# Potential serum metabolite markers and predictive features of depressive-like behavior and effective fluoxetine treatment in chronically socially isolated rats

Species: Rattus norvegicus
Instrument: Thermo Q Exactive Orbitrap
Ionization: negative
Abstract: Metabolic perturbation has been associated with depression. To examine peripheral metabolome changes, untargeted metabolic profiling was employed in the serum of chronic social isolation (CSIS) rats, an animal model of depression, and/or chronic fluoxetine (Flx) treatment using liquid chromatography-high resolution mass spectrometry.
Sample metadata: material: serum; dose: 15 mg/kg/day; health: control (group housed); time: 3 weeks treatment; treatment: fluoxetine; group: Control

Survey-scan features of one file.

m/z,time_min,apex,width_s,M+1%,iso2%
89.0025,5.93,7.7e4,37,-,-
186.0416,5.93,5.1e4,27,-,-
89.0354,5.93,4.8e4,20,-,-
186.0463,5.93,4.5e4,73,-,-
233.0475,5.93,3.9e4,57,-,-
108.0467,5.93,3.6e4,17,-,-
218.0357,5.93,3.3e4,57,-,-
773.5344,5.93,3.0e4,20,76,-
292.0859,5.93,2.9e4,13,-,-
361.1500,5.93,2.5e4,40,-,-
100.0413,5.93,2.4e4,23,-,-
69.0094,5.93,2.2e4,116,-,-
172.0625,5.93,1.5e4,37,-,-
175.0335,5.93,1.5e4,17,-,-
98.0257,5.93,1.4e4,143,-,-
204.0706,5.93,1.4e4,20,-,-
124.0164,5.93,1.2e4,33,-,-
512.2684,5.98,3.8e5,17,31,-
145.0782,5.98,3.4e5,13,-,-
204.0518,5.98,2.0e5,17,-,-
219.0321,5.98,1.4e5,53,-,-
191.0205,5.98,1.3e5,63,-,-
805.4166,5.98,6.1e4,13,-,-
185.0574,5.98,3.7e4,20,-,-
745.5029,5.98,3.1e4,20,-,-
261.0727,5.98,2.9e4,27,-,-
209.0131,5.98,2.6e4,33,-,-
248.9218,5.98,1.8e4,70,-,-
833.5189,5.98,1.7e4,50,-,-
473.1452,6.04,6.0e5,13,-,-
144.0466,6.04,4.3e5,17,-,-
188.0360,6.04,4.0e5,20,-,-
137.0368,6.04,1.5e5,13,-,-
315.0834,6.04,1.4e5,13,-,-
332.0735,6.04,1.3e5,13,-,-
562.2254,6.04,1.2e5,13,-,-
481.1824,6.04,9.2e4,13,24,-
347.0981,6.04,8.0e4,13,-,-
280.0784,6.04,7.2e4,17,-,-
190.0728,6.04,4.7e4,20,-,-
479.1880,6.04,4.0e4,17,-,-
259.9628,6.04,3.5e4,90,-,-
350.1278,6.04,3.4e4,27,-,-
747.5193,6.04,2.9e4,20,64,-
359.1346,6.04,2.3e4,33,-,-
181.0185,6.04,2.1e4,30,-,-
376.1436,6.04,1.9e4,37,-,-
119.0264,6.04,1.7e4,47,-,-
217.9768,6.04,1.6e4,50,-,-
346.1675,6.04,1.4e4,17,-,-
231.0877,6.04,1.0e4,40,-,-
248.1504,6.09,5.1e5,20,11,-
328.1168,6.09,3.0e5,20,16,29
398.1666,6.09,2.1e5,23,18,-
468.1719,6.09,2.0e5,23,22,-
152.1091,6.09,2.0e5,17,8,-
510.2300,6.09,1.8e5,13,21,-
395.0075,6.09,9.6e4,13,-,-
390.1576,6.09,8.3e4,23,-,-
89.0032,6.09,6.9e4,10,-,-
406.1523,6.09,6.2e4,23,18,-
140.1093,6.09,5.8e4,20,-,-
130.0885,6.09,5.3e4,17,-,-
136.0416,6.09,5.0e4,13,-,-
416.1231,6.09,4.9e4,23,-,-
134.0988,6.09,4.4e4,17,-,-
138.0320,6.09,4.2e4,123,-,-
412.1825,6.09,4.2e4,20,-,-
194.1192,6.09,3.5e4,17,-,-
456.0414,6.09,3.5e4,23,-,-
392.0654,6.09,3.2e4,20,-,-
230.1400,6.09,2.8e4,13,-,-
236.0601,6.09,2.5e4,23,-,-
199.0731,6.09,2.3e4,13,-,-
352.1433,6.09,2.0e4,13,-,-
73.0365,6.09,1.9e4,13,-,-
472.0781,6.09,1.9e4,33,-,-
393.1149,6.09,1.8e4,13,-,-
439.1609,6.09,1.8e4,13,-,-
405.1563,6.09,1.7e4,17,-,-
364.0519,6.09,1.2e4,33,-,-
280.0859,6.15,2.9e5,17,-,-
299.1571,6.15,2.7e5,20,-,-
447.1339,6.15,2.4e5,13,23,-
301.0564,6.15,2.3e5,23,18,-
115.0778,6.15,1.5e5,17,-,-
592.3047,6.15,1.1e5,17,-,-
89.0474,6.15,8.7e4,27,-,-
362.1529,6.15,8.2e4,20,-,-
740.2820,6.15,7.3e4,13,-,-
607.2695,6.15,7.1e4,17,42,-
377.1177,6.15,7.0e4,23,18,-
393.0369,6.15,6.8e4,17,-,-
510.2525,6.15,6.6e4,13,35,-
594.2038,6.15,5.3e4,17,29,-
179.1158,6.15,4.2e4,20,-,-
110.0988,6.15,4.0e4,20,-,-
285.0550,6.15,3.7e4,13,-,-
124.0416,6.15,3.6e4,13,-,-
360.1277,6.15,3.1e4,23,-,-
294.1558,6.15,2.8e4,13,-,-
472.2033,6.15,2.6e4,13,-,-
382.1719,6.15,2.3e4,17,-,-
89.0068,6.15,2.1e4,66,-,-
426.1616,6.15,2.0e4,27,-,-
440.1770,6.15,1.9e4,13,-,-
410.1660,6.15,1.9e4,27,-,-
158.0104,6.15,1.8e4,23,-,-
389.1611,6.15,1.7e4,23,-,-
237.0074,6.15,1.5e4,37,-,-
350.0986,6.15,1.5e4,37,-,-
89.0420,6.15,1.5e4,90,-,-
353.2000,6.15,1.1e4,27,-,-
546.1824,6.15,9.4e3,13,-,-
286.0026,6.20,4.6e5,13,10,-
246.9918,6.20,4.0e5,13,-,-
294.0650,6.20,7.8e4,17,-,-
288.1089,6.20,7.0e4,20,-,-
242.0130,6.20,6.9e4,13,-,-
454.0444,6.20,3.9e4,27,-,-
135.0311,6.20,2.6e4,77,-,-
420.1488,6.20,2.4e4,30,-,-
723.4976,6.20,1.9e4,20,-,-
363.1771,6.20,1.8e4,13,-,-
182.9975,6.20,1.5e4,23,-,-
99.0461,6.20,1.4e4,93,-,-
297.1527,6.20,1.3e4,17,-,-
298.1541,6.20,1.2e4,23,-,-
112.9870,6.26,5.6e5,17,-,-
221.0671,6.26,2.7e5,17,-,-
73.0296,6.26,1.8e5,23,-,-
109.0307,6.26,1.5e5,17,-,-
153.0204,6.26,1.3e5,13,-,-
268.0494,6.26,1.0e5,13,-,-
642.2615,6.26,4.8e4,13,-,-
93.0101,6.26,4.6e4,33,-,-
250.0755,6.26,2.5e4,17,-,-
88.0412,6.26,1.2e4,13,-,-
379.1614,6.26,1.1e4,20,-,-
130.0521,6.31,9.9e4,36,-,-
247.0027,6.31,8.3e4,17,-,-
157.0263,6.31,6.2e4,20,-,-
146.9671,6.31,5.0e4,20,-,-
173.0826,6.31,2.8e4,20,-,-
371.0954,6.31,2.6e4,13,-,-
113.0370,6.31,2.1e4,13,-,-
293.0685,6.31,1.6e4,20,-,-
216.0566,6.31,1.6e4,66,-,-
346.1075,6.37,1.2e5,13,-,-
278.0701,6.37,9.3e4,13,-,-
738.5087,6.37,3.5e4,20,-,-
348.1119,6.37,2.5e4,33,-,-
269.9472,6.37,2.1e4,23,-,-
143.0724,6.37,1.4e4,37,-,-
103.0411,6.43,5.2e5,113,-,-
108.0228,6.43,5.4e4,10,-,-
228.9813,6.43,4.5e4,16,-,-
99.9267,6.43,3.5e4,93,-,-
671.4656,6.43,3.3e4,23,-,-
229.0832,6.43,2.5e4,23,-,-
231.0319,6.43,1.5e4,23,-,-
92.0351,6.48,4.2e5,70,-,-
126.9371,6.48,3.0e5,63,-,-
197.8085,6.48,1.9e5,13,-,-
212.0417,6.48,1.8e5,13,-,-
195.8114,6.48,1.3e5,16,-,-
247.0630,6.48,1.1e5,13,-,-
313.0929,6.48,1.1e5,13,-,-
243.9680,6.48,8.8e4,63,-,-
199.8056,6.48,7.8e4,23,-,-
807.4319,6.48,4.6e4,13,-,-
395.0805,6.48,3.7e4,20,-,-
312.0583,6.48,3.5e4,13,-,-
94.0055,6.48,2.0e4,103,-,-
191.9945,6.48,1.5e4,13,-,-
112.9870,6.53,6.0e5,23,-,-
129.0570,6.53,3.1e5,60,-,-
480.1145,6.53,3.1e5,13,-,-
185.0229,6.53,2.1e5,13,-,-
453.0956,6.53,1.8e5,13,-,-
74.0249,6.53,9.7e4,13,-,-
117.0319,6.53,6.3e4,13,-,-
72.9932,6.53,6.1e4,86,-,-
247.0280,6.53,5.4e4,23,-,-
236.0486,6.53,4.5e4,13,-,-
89.0337,6.53,4.0e4,43,-,-
138.0208,6.53,3.7e4,153,-,-
306.1015,6.53,3.6e4,20,-,-
714.5083,6.53,2.5e4,16,-,-
367.0509,6.53,2.1e4,43,-,-
246.0668,6.53,2.1e4,13,-,-
173.0464,6.53,1.9e4,33,-,-
82.9464,6.53,1.5e4,70,-,-
337.0387,6.59,5.1e5,13,17,-
246.0077,6.59,2.7e5,13,-,-
228.0102,6.59,2.2e5,13,-,-
349.0022,6.59,2.0e5,13,-,-
433.1137,6.59,1.8e5,13,-,-
279.6140,6.59,1.7e5,13,23,-
428.9587,6.59,1.5e5,16,-,-
380.1747,6.59,1.5e5,16,-,-
345.0396,6.59,1.4e5,10,-,-
203.0680,6.59,1.3e5,16,-,-
209.0566,6.59,9.4e4,13,-,-
89.0468,6.59,6.9e4,26,-,-
264.0547,6.59,5.8e4,16,-,-
295.0126,6.59,5.6e4,16,-,-
206.9974,6.59,5.2e4,16,-,-
277.0386,6.59,5.1e4,10,-,-
269.0456,6.59,5.0e4,16,-,-
267.0708,6.59,4.3e4,20,-,-
309.1742,6.59,3.6e4,20,-,-
124.0174,6.59,3.5e4,16,-,-
175.0177,6.59,3.0e4,33,-,-
79.9566,6.59,2.9e4,20,-,-
133.9930,6.59,2.8e4,20,-,-
116.0366,6.59,2.3e4,73,-,-
168.8372,6.59,1.9e4,16,-,-
124.9727,6.59,1.8e4,23,-,-
149.0254,6.59,1.1e4,53,-,-
221.9737,6.64,5.3e5,13,-,-
163.0622,6.64,5.2e5,13,5,-
214.9744,6.64,5.1e5,13,-,-
117.0206,6.64,4.6e5,26,-,-
269.0876,6.64,4.2e5,13,13,-
132.8690,6.64,2.9e5,43,-,-
164.0589,6.64,2.6e5,13,-,-
301.0564,6.64,2.5e5,20,-,-
268.0376,6.64,2.4e5,13,-,-
116.9299,6.64,2.4e5,20,-,-
73.0296,6.64,2.0e5,20,-,-
356.0986,6.64,2.0e5,13,-,-
251.0772,6.64,1.9e5,13,-,-
280.6221,6.64,1.8e5,10,-,-
512.2682,6.64,1.7e5,13,24,-
221.0670,6.64,1.6e5,16,-,-
157.0153,6.64,1.4e5,23,-,-
310.0964,6.64,1.4e5,20,-,-
113.0258,6.64,1.3e5,70,-,-
230.9970,6.64,1.1e5,43,-,-
71.0139,6.64,1.0e5,49,-,-
261.0785,6.64,1.0e5,20,-,-
265.1477,6.64,8.9e4,16,-,-
160.0261,6.64,8.8e4,16,-,-
511.1718,6.64,8.6e4,10,-,-
115.0050,6.64,8.0e4,26,-,-
160.8979,6.64,7.9e4,30,-,-
110.9771,6.64,7.0e4,16,-,-
377.1451,6.64,6.8e4,10,-,-
278.6061,6.64,6.6e4,10,-,-
215.4758,6.64,6.5e4,23,-,-
263.0228,6.64,6.4e4,16,-,-
283.1033,6.64,6.3e4,13,-,-
326.9624,6.64,5.8e4,13,-,-
168.0162,6.64,5.1e4,20,-,-
324.9652,6.64,5.1e4,13,-,-
216.0517,6.64,5.0e4,20,-,-
170.8342,6.64,5.0e4,16,-,-
159.0308,6.64,5.0e4,16,-,-
279.1081,6.64,4.9e4,13,-,-
311.1686,6.64,4.9e4,16,-,-
191.0569,6.64,4.8e4,36,-,-
204.0518,6.64,4.7e4,16,-,-
262.9861,6.64,4.6e4,13,-,-
173.0074,6.64,4.3e4,20,-,-
102.9579,6.64,4.0e4,16,-,-
378.1594,6.64,4.0e4,16,-,-
136.9925,6.64,4.0e4,20,-,-
94.9816,6.64,3.9e4,13,-,-
204.0881,6.64,3.8e4,96,-,-
189.0412,6.64,3.8e4,23,-,-
63.9925,6.64,3.7e4,30,-,-
318.0047,6.64,3.4e4,13,-,-
277.0538,6.64,3.3e4,16,-,-
96.9610,6.64,3.3e4,37,-,-
276.0772,6.64,3.3e4,20,-,-
62.9853,6.64,3.2e4,20,-,-
303.9891,6.64,2.9e4,10,-,-
172.8311,6.64,2.9e4,13,-,-
339.1997,6.64,2.9e4,20,-,-
144.9604,6.64,2.9e4,16,-,-
347.0790,6.64,2.9e4,13,-,-
201.0233,6.64,2.6e4,13,-,-
117.9300,6.64,2.5e4,23,-,-
203.0569,6.64,2.3e4,26,-,-
308.0809,6.64,2.3e4,37,-,-
129.9769,6.64,2.1e4,30,-,-
116.0730,6.64,1.8e4,83,-,-
208.0549,6.64,1.8e4,13,-,-
139.0161,6.64,1.6e4,93,-,-
140.0001,6.64,1.3e4,53,-,-
222.0809,6.70,3.2e5,13,-,-
215.0333,6.70,2.8e5,20,8,36
164.0397,6.70,1.9e5,13,-,-
160.8430,6.70,1.7e5,20,-,-
168.0344,6.70,1.4e5,13,-,-
162.8401,6.70,1.3e5,26,-,-
277.0734,6.70,9.3e4,20,-,-
792.5550,6.70,6.7e4,13,48,-
300.0393,6.70,6.3e4,16,-,-
790.5389,6.70,5.0e4,10,-,-
218.0673,6.70,5.0e4,16,-,-
164.8370,6.70,4.5e4,23,-,-
119.9482,6.70,3.4e4,16,-,-
291.1083,6.70,3.2e4,20,-,-
336.1116,6.70,3.0e4,20,-,-
391.0883,6.70,2.7e4,23,-,-
194.9611,6.70,2.7e4,26,-,-
61.9865,6.70,2.5e4,30,-,-
126.9062,6.70,2.4e4,23,-,-
788.5242,6.70,2.4e4,10,-,-
243.0181,6.70,2.1e4,13,-,-
325.8997,6.70,2.1e4,13,-,-
357.0673,6.70,1.5e4,23,-,-
137.9877,6.70,1.3e4,53,-,-
173.0939,6.75,1.5e5,13,-,-
808.5503,6.75,1.2e5,13,38,-
279.0945,6.75,8.7e4,13,-,-
247.0826,6.75,6.9e4,13,-,-
197.0131,6.75,6.4e4,10,-,-
134.0187,6.75,5.4e4,20,-,-
187.8617,6.75,4.3e4,30,-,-
189.8589,6.75,3.9e4,13,-,-
229.0486,6.75,3.6e4,17,-,-
239.0776,6.75,2.0e4,17,-,-
86.0002,6.81,2.8e5,37,-,-
197.8085,6.81,2.1e5,10,-,-
217.0528,6.81,3.4e4,10,-,-
115.0221,6.81,2.7e4,87,-,-
280.0862,6.81,1.8e4,27,-,-
748.5293,6.86,5.2e5,14,49,-
266.0703,6.86,5.1e5,14,13,-
750.5448,6.86,4.9e5,10,48,-
774.5446,6.86,2.9e5,14,-,-
778.5760,6.86,2.8e5,14,48,-
445.0774,6.86,2.7e5,10,-,-
341.1200,6.86,2.4e5,14,12,-
203.0375,6.86,1.7e5,17,-,-
776.5597,6.86,1.6e5,14,-,-
151.0622,6.86,1.2e5,10,-,-
197.0673,6.86,9.5e4,14,-,-
162.0418,6.86,8.0e4,14,-,-
806.6077,6.86,7.4e4,10,50,-
326.0879,6.86,7.2e4,14,-,-
142.9832,6.86,5.6e4,17,-,-
238.0758,6.86,5.3e4,17,-,-
314.1013,6.86,3.9e4,14,-,-
785.5529,6.86,3.1e4,14,-,-
756.5187,6.86,2.8e4,10,-,-
392.1380,6.86,1.8e4,50,-,-
218.0353,6.86,1.5e4,34,-,-
270.0470,6.86,1.4e4,50,-,-
136.0163,6.86,9.9e3,37,-,-
181.0376,6.92,3.3e5,10,-,-
722.5135,6.92,1.9e5,14,54,21
158.0832,6.92,1.7e5,17,-,-
293.1757,6.92,8.0e4,34,19,-
89.0032,6.92,6.0e4,30,-,-
234.1350,6.92,5.2e4,14,-,-
284.1382,6.92,3.7e4,17,-,-
138.0935,6.92,1.9e4,14,-,-
89.0392,6.92,1.5e4,47,-,-
236.1057,6.92,1.3e4,24,-,-
766.5398,6.98,5.9e5,14,44,11
173.9983,6.98,4.0e5,14,19,-
214.9745,6.98,2.6e5,14,-,-
883.5346,6.98,2.2e5,14,53,-
179.0028,6.98,2.0e5,14,-,-
428.9589,6.98,1.7e5,14,19,-
268.0376,6.98,1.4e5,14,-,-
657.2545,6.98,1.2e5,14,76,-
764.5239,6.98,1.2e5,14,50,-
762.5090,6.98,7.1e4,10,-,-
349.0024,6.98,5.5e4,14,-,-
240.9791,6.98,4.0e4,60,-,-
394.1536,6.98,3.4e4,21,-,-
459.0936,6.98,3.1e4,10,-,-
299.0772,6.98,3.0e4,17,-,-
194.9975,6.98,2.0e4,20,-,-
98.9079,6.98,1.0e4,37,-,-
233.1550,6.98,9.0e3,20,-,-
738.5084,7.03,2.5e5,10,41,-
871.5348,7.03,1.9e5,17,54,-
780.5883,7.03,4.7e4,21,53,-
254.0726,7.03,3.9e4,17,-,-
881.5186,7.03,3.4e4,20,64,-
726.5445,7.03,2.9e4,14,-,-
165.0202,7.03,2.7e4,43,-,-
740.5240,7.09,1.8e5,14,50,-
268.9973,7.09,6.7e4,14,-,-
507.2725,7.09,6.3e4,14,-,-
332.0445,7.09,4.9e4,30,-,-
265.0928,7.09,4.4e4,17,-,-
276.0546,7.09,3.7e4,14,-,-
214.9845,7.09,3.3e4,10,-,-
782.5337,7.09,2.9e4,34,-,-
509.2879,7.09,2.7e4,14,-,-
754.5739,7.09,1.5e4,20,-,-
194.0828,7.09,1.4e4,53,-,-
217.9769,7.09,1.3e4,34,-,-
